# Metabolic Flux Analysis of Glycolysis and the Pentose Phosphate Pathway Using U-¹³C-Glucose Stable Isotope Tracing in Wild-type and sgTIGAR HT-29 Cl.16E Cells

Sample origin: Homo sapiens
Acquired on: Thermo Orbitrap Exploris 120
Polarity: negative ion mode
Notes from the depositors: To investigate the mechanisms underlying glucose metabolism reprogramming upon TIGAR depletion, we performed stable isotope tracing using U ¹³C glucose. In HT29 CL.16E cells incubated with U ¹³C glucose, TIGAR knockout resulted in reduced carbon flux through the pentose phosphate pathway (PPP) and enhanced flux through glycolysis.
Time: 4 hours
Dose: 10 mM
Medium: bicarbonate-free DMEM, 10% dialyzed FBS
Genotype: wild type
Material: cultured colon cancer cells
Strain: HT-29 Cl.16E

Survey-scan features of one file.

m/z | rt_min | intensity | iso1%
308.0520 | 5.60 | 2.1e5 | -
158.9391 | 5.60 | 2.1e5 | -
643.0612 | 5.60 | 2.0e5 | -
956.1321 | 5.60 | 2.0e5 | -
499.0637 | 5.60 | 1.9e5 | -
153.5265 | 5.60 | 1.8e5 | -
610.0877 | 5.60 | 1.6e6 | -
203.0866 | 5.60 | 1.3e6 | -
111.0200 | 5.60 | 8.7e5 | -
201.0710 | 5.60 | 6.5e5 | 23
714.0261 | 5.60 | 5.2e5 | 23
684.0514 | 5.60 | 3.9e5 | -
494.0469 | 5.60 | 3.7e5 | -
652.0574 | 5.60 | 3.1e5 | -
697.0950 | 5.60 | 3.0e5 | -
631.0662 | 5.60 | 2.7e5 | 62
711.0162 | 5.60 | 2.6e5 | -
308.5536 | 5.60 | 2.6e5 | -
571.0956 | 5.60 | 2.4e5 | -
723.1037 | 5.60 | 2.2e5 | -
282.0384 | 5.60 | 2.1e5 | -
134.8947 | 5.60 | 7.2e5 | -
305.5436 | 5.60 | 6.2e5 | 57
632.0698 | 5.60 | 5.1e5 | 39
658.0644 | 5.60 | 4.4e5 | 22
650.0368 | 5.60 | 3.8e5 | -
692.0786 | 5.60 | 3.3e5 | -
203.0231 | 5.60 | 2.9e5 | -
502.0739 | 5.60 | 2.9e5 | -
500.0672 | 5.60 | 2.3e5 | -
92.0345 | 5.60 | 2.2e5 | -
563.0683 | 5.60 | 2.2e5 | -
576.1120 | 5.60 | 2.1e5 | -
657.0747 | 5.60 | 2.0e5 | -
646.5738 | 5.60 | 1.9e5 | 94
962.6103 | 5.60 | 1.8e5 | 59
193.0264 | 5.61 | 1.4e6 | 17
96.9696 | 5.61 | 9.3e5 | -
271.9261 | 5.61 | 9.2e5 | 12
78.9590 | 5.61 | 6.4e5 | -
217.0030 | 5.61 | 5.1e5 | 12
112.0122 | 5.61 | 3.9e5 | -
196.8949 | 5.61 | 3.7e5 | -
196.0365 | 5.61 | 3.7e5 | -
168.9812 | 5.61 | 2.8e5 | -
197.0399 | 5.61 | 2.5e5 | -
656.0577 | 5.61 | 2.5e5 | 56
173.0091 | 5.61 | 2.4e5 | -
172.0008 | 5.61 | 2.4e5 | -
732.0402 | 5.61 | 2.4e5 | -
657.0604 | 5.61 | 2.1e5 | 50
649.0807 | 5.61 | 1.9e5 | 123
231.0623 | 5.61 | 9.1e5 | -
101.0244 | 5.61 | 5.6e5 | -
308.0759 | 5.61 | 5.5e5 | -
145.0143 | 5.61 | 4.1e5 | -
740.0676 | 5.61 | 2.7e5 | -
167.0462 | 5.61 | 2.7e5 | -
129.0194 | 5.61 | 1.9e5 | -
168.9894 | 5.62 | 2.9e5 | -
306.0692 | 5.62 | 2.3e5 | -
102.0278 | 5.62 | 2.3e5 | -
300.0490 | 5.62 | 5.4e5 | -
143.9915 | 5.62 | 3.0e5 | -
194.9058 | 5.63 | 1.4e6 | -
379.0860 | 5.63 | 3.1e5 | 36
203.0231 | 5.63 | 2.6e5 | -
195.9059 | 5.63 | 2.1e5 | -
759.1794 | 5.63 | 2.0e5 | 34
313.0443 | 5.64 | 2.1e5 | 15
318.0611 | 5.64 | 6.4e5 | 30
143.9915 | 5.64 | 4.8e5 | -
305.0231 | 5.64 | 3.0e5 | 10
116.9725 | 5.64 | 2.2e5 | -
223.0200 | 5.64 | 2.1e5 | -
387.0262 | 5.64 | 2.0e5 | -
146.9660 | 5.65 | 1.7e6 | -
149.0366 | 5.66 | 4.4e5 | -
112.0517 | 5.66 | 3.8e5 | -
201.0255 | 5.66 | 1.6e6 | -
131.0260 | 5.66 | 4.6e5 | -
116.9286 | 5.67 | 6.9e5 | -
354.0312 | 5.67 | 2.1e5 | -
168.0431 | 5.67 | 8.5e5 | 4
360.9707 | 5.67 | 4.7e5 | -
150.0400 | 5.67 | 2.6e5 | -
250.0462 | 5.67 | 1.9e5 | -
129.0194 | 5.68 | 1.7e6 | 8
149.0366 | 5.68 | 9.5e5 | -
131.0261 | 5.68 | 6.8e5 | -
151.0433 | 5.68 | 3.1e5 | -
282.9577 | 5.68 | 2.8e5 | -
415.0624 | 5.68 | 2.7e5 | -
133.0327 | 5.68 | 1.9e5 | -
336.0694 | 5.69 | 1.7e6 | 7
133.0143 | 5.69 | 1.2e6 | 7
196.0364 | 5.69 | 6.6e5 | -
112.0121 | 5.69 | 5.2e5 | -
173.0091 | 5.69 | 3.5e5 | -
85.0295 | 5.69 | 2.8e5 | -
